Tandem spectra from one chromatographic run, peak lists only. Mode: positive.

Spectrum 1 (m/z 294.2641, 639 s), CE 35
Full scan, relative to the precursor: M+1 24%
strong (>30%): 249.123

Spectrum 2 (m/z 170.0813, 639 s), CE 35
strong (>30%): 152.061

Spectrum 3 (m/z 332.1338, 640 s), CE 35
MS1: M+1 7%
strong (>30%): 314.170
medium (5-30%): 152.138 170.069
weak (<5%): 108.046

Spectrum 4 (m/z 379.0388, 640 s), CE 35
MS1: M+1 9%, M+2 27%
strong (>30%): 310.999
medium (5-30%): 309.997

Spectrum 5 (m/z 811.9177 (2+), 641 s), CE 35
strong (>30%): 680.949 736.689 737.450
medium (5-30%): 667.025 680.229 723.247 789.027 794.084 1066.514 1164.500 1165.596 1166.519 1223.522
weak (<5%): 666.097 724.114 728.547 802.799 995.506 996.462 1065.497 1067.511 1167.528

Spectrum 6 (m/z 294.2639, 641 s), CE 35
strong (>30%): 249.085
weak (<5%): 173.197

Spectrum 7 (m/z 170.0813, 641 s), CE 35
strong (>30%): 152.067

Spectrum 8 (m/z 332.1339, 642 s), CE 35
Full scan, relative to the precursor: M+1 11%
strong (>30%): 314.142
medium (5-30%): 152.079 170.080
weak (<5%): 108.076

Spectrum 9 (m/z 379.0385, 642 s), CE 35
strong (>30%): 309.976 310.935

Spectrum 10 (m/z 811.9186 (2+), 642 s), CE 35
strong (>30%): 680.690 736.757 737.475
medium (5-30%): 666.764 679.818 681.370 723.120 723.887 728.639 788.836 794.154 1066.373 1067.469 1164.512 1165.787 1166.564 1223.473
weak (<5%): 665.814 789.645 996.396 1167.569 1222.357

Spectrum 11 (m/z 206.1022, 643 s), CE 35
strong (>30%): 188.042
medium (5-30%): 102.123 160.121 161.043 165.043 174.081 176.112 178.123 183.063 197.056

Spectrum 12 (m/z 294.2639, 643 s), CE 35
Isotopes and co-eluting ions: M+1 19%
strong (>30%): 249.078

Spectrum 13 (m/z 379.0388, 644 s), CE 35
strong (>30%): 309.900 310.929

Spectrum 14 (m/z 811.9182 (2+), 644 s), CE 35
strong (>30%): 680.948 737.456
medium (5-30%): 666.107 666.887 680.171 723.552 728.225 729.034 736.625 788.871 789.562 794.130 1067.427 1164.553 1165.514 1166.459 1222.567 1223.557
weak (<5%): 722.708 802.693 1065.475 1066.425

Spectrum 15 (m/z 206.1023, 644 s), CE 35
strong (>30%): 188.052
medium (5-30%): 102.096 160.112 161.136 165.114 174.104 176.132 183.056 197.037
weak (<5%): 170.043 178.123

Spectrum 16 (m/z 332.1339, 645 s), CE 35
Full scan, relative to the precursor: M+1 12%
strong (>30%): 314.107
medium (5-30%): 152.095 170.110
weak (<5%): 108.052

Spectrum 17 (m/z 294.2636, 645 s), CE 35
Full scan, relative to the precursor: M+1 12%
strong (>30%): 249.080

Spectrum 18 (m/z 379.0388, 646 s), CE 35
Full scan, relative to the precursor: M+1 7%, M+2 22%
strong (>30%): 309.991 310.986

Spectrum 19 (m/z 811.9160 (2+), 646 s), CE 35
strong (>30%): 680.564 737.427
medium (5-30%): 666.628 681.427 723.221 728.575 736.677 789.002 794.158 1066.460 1067.514 1165.468 1166.512 1223.540
weak (<5%): 722.405 724.026 802.641 995.531 1065.489 1164.514 1167.487 1222.574

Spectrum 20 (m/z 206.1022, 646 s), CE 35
strong (>30%): 188.055
medium (5-30%): 102.085 160.087 160.988 165.109 174.056 183.036 197.014
weak (<5%): 170.029 176.106 178.085

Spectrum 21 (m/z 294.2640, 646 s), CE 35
strong (>30%): 249.067
weak (<5%): 173.096

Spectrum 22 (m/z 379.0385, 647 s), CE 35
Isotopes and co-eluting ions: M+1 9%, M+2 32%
strong (>30%): 310.939
medium (5-30%): 309.928

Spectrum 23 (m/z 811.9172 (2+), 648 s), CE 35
strong (>30%): 680.944 736.885 737.528
medium (5-30%): 666.107 666.966 680.164 722.916 723.592 728.246 738.445 788.837 789.465 794.197 802.653 1066.400 1067.412 1164.661 1165.510 1166.512 1222.583 1223.562
weak (<5%): 729.028

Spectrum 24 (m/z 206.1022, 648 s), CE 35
strong (>30%): 188.077
medium (5-30%): 160.106 161.100 165.088 174.075 176.028 182.995 197.012
weak (<5%): 102.121 169.969 178.122

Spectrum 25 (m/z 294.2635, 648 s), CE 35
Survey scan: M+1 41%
strong (>30%): 249.084
weak (<5%): 173.058

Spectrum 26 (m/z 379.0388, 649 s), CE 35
strong (>30%): 309.989 310.959

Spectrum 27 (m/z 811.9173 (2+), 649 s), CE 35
strong (>30%): 680.918 737.451
medium (5-30%): 666.892 680.209 722.723 723.379 728.515 736.665 788.821 789.472 794.175 1067.370 1165.550 1166.528 1223.561
weak (<5%): 665.890 738.399 802.626 1065.543 1066.488 1164.546 1167.608

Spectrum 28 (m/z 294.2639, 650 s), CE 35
strong (>30%): 249.098
weak (<5%): 173.183

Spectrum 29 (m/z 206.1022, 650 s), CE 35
strong (>30%): 182.995 188.065 196.981
medium (5-30%): 160.136 161.127 165.146 169.984 173.985 176.147 178.165
weak (<5%): 191.183

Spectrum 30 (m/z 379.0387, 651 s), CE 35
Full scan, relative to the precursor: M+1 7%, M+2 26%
strong (>30%): 310.059 310.961

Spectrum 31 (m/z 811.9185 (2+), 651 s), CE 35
strong (>30%): 680.958 737.569
medium (5-30%): 666.181 666.992 680.141 723.208 736.643 788.966 794.474 1066.457 1067.454 1164.529 1165.559 1166.530 1223.506
weak (<5%): 723.955 728.652 793.857 996.453 1065.449 1167.563 1222.503

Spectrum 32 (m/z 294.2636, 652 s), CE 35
strong (>30%): 249.033
weak (<5%): 173.163

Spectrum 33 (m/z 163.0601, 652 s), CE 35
strong (>30%): 89.085 107.047 135.033 145.042
medium (5-30%): 91.071 101.028 115.038 117.128 119.119 120.016 142.059 153.898
weak (<5%): 103.030 122.150 127.053 131.015 132.124 147.095 160.064

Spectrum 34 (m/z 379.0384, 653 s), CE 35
strong (>30%): 309.986 310.958

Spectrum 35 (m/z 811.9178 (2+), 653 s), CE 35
strong (>30%): 680.906 737.482
medium (5-30%): 667.010 680.179 723.385 728.517 736.643 788.966 794.106 1066.626 1067.536 1164.519 1165.621 1166.593 1223.386
weak (<5%): 666.281 724.074 738.463 794.917 802.378 1167.610 1222.501

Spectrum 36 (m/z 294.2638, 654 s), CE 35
strong (>30%): 249.083
weak (<5%): 172.977

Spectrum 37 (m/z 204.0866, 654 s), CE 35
strong (>30%): 114.010 126.070 163.107 168.106 186.150
medium (5-30%): 138.110 150.106 156.065 181.018
weak (<5%): 97.120 127.112 144.148 162.110 172.155 176.063 194.895

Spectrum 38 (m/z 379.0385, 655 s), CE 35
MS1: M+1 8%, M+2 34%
strong (>30%): 310.984
medium (5-30%): 309.983

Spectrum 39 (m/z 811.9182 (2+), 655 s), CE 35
strong (>30%): 680.944 737.148
medium (5-30%): 666.828 680.263 723.278 737.962 788.928 794.460 1165.530 1166.549 1223.513
weak (<5%): 308.252 665.966 723.988 793.723 802.678 995.489 1066.542 1067.511 1164.465 1167.633 1222.660

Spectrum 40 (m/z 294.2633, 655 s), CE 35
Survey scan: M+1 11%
strong (>30%): 249.026
weak (<5%): 173.137

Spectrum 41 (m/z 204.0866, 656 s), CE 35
strong (>30%): 114.080 126.086 162.943 168.039 186.003
medium (5-30%): 96.061 138.143 156.146 181.032
weak (<5%): 97.095 110.007 150.186 160.049 176.081 177.079 189.096

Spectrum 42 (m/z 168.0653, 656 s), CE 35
strong (>30%): 109.054 140.080 150.112 151.047
medium (5-30%): 71.887 120.159 121.926 124.073 126.091 138.102 141.168
weak (<5%): 94.076 96.856 108.121 110.104

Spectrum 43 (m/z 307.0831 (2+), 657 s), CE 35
strong (>30%): 130.154 269.578 275.621 298.561 355.067 484.127
medium (5-30%): 242.720 270.223 299.185 356.136 381.140 409.225 485.196 538.170
weak (<5%): 131.110 179.128 231.218 233.254 246.602 276.314 466.089 539.184

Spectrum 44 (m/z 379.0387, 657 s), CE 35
strong (>30%): 310.982
medium (5-30%): 310.018

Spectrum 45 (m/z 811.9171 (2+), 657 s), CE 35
strong (>30%): 680.717 736.674 737.325 737.957
medium (5-30%): 666.872 667.553 680.109 681.360 723.164 728.817 788.970 793.747 794.391 802.403 1066.426 1067.433 1164.513 1165.520 1166.483 1223.552
weak (<5%): 666.164 1065.526

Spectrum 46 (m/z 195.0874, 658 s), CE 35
strong (>30%): 138.077
medium (5-30%): 177.156
weak (<5%): 153.972

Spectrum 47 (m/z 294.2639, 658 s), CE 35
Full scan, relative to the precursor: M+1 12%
strong (>30%): 249.127
weak (<5%): 173.169

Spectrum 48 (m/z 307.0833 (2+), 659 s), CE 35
strong (>30%): 130.067 242.778 269.729 275.663 298.619 355.072 484.198
medium (5-30%): 356.109 380.934 409.162 466.113 485.108 538.202
weak (<5%): 231.083 290.299 483.592

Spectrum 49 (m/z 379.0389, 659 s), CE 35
strong (>30%): 309.980 310.957

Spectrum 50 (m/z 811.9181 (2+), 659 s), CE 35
strong (>30%): 680.761 737.207
medium (5-30%): 666.068 666.860 680.112 681.419 723.194 736.238 737.951 789.028 794.185 802.552 1066.445 1067.509 1164.489 1165.607 1166.505
weak (<5%): 728.244 995.409 1167.487 1222.580 1223.526

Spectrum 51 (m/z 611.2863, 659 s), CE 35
strong (>30%): 397.232 398.238 399.211 449.284 450.215 579.304
medium (5-30%): 195.094 196.092 197.127 236.206 365.159 366.266 367.356 368.288 369.263 370.289 436.174 437.163 438.128 448.426 594.261
weak (<5%): 238.237

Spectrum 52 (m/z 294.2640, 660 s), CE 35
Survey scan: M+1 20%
strong (>30%): 249.067
weak (<5%): 173.080

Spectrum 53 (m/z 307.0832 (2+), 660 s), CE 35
strong (>30%): 130.122 242.759 269.615 275.627 298.603 355.036 484.091
medium (5-30%): 356.056 380.956 409.063 485.143 538.111
weak (<5%): 131.217 270.269 289.933 520.312

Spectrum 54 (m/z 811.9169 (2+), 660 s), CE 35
strong (>30%): 737.320
medium (5-30%): 667.011 680.295 681.020 723.419 736.272 789.185 1165.496 1166.518
weak (<5%): 666.324 728.064 788.493 793.872 794.575 802.570 995.484 1065.467 1066.492 1067.480 1164.535 1222.581 1223.590

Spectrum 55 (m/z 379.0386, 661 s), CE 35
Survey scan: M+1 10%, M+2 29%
strong (>30%): 309.953 310.950

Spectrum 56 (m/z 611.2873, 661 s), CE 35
strong (>30%): 397.232 398.244 399.270 449.359 450.348 579.190
medium (5-30%): 195.069 196.130 366.249 367.222 368.179 369.290 370.288 437.218 438.217 448.263 593.239 594.305
weak (<5%): 237.189 365.289 406.220 436.234

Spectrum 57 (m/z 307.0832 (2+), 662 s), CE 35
strong (>30%): 130.059 242.775 269.687 275.564 298.555 355.098 484.070
medium (5-30%): 276.199 299.188 356.191 381.074 409.128 485.130 538.144
weak (<5%): 231.095 260.809 410.165 539.071

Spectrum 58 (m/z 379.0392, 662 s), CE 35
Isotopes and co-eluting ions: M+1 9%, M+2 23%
strong (>30%): 310.049 310.990

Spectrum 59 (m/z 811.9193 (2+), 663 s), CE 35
strong (>30%): 680.937 737.199
medium (5-30%): 666.646 680.170 722.867 723.593 738.020 789.053 794.101 802.687 1165.496 1166.427
weak (<5%): 667.496 681.982 728.474 994.416 1065.382 1066.421 1067.497 1164.519 1222.700 1223.617

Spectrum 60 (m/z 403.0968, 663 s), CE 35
strong (>30%): 236.080 240.725 283.248 360.273 384.670 385.360
medium (5-30%): 133.041 147.008 184.053 329.001 362.303 367.107 386.444 387.219 388.211

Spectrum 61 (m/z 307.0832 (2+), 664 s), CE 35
strong (>30%): 130.060 269.683 275.619 298.547 355.106 484.106
medium (5-30%): 242.670 299.202 356.224 381.002 409.152 485.214 538.092
weak (<5%): 131.122 234.996 276.254 410.242 466.110 539.026

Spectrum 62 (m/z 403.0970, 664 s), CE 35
strong (>30%): 229.967 385.308
medium (5-30%): 117.050 145.021 197.076 217.125 235.154 241.095 310.988 346.135 347.193 368.226 386.412 387.148

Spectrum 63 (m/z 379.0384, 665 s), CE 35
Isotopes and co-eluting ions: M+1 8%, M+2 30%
strong (>30%): 310.038 311.025

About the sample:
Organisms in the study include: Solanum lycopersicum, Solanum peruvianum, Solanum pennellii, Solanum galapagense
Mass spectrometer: LTQ-FT (Thermo Fisher Scientific)
This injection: cultivar: LA1408; tissue: fruit; organism: Solanum galapagense
Dataset: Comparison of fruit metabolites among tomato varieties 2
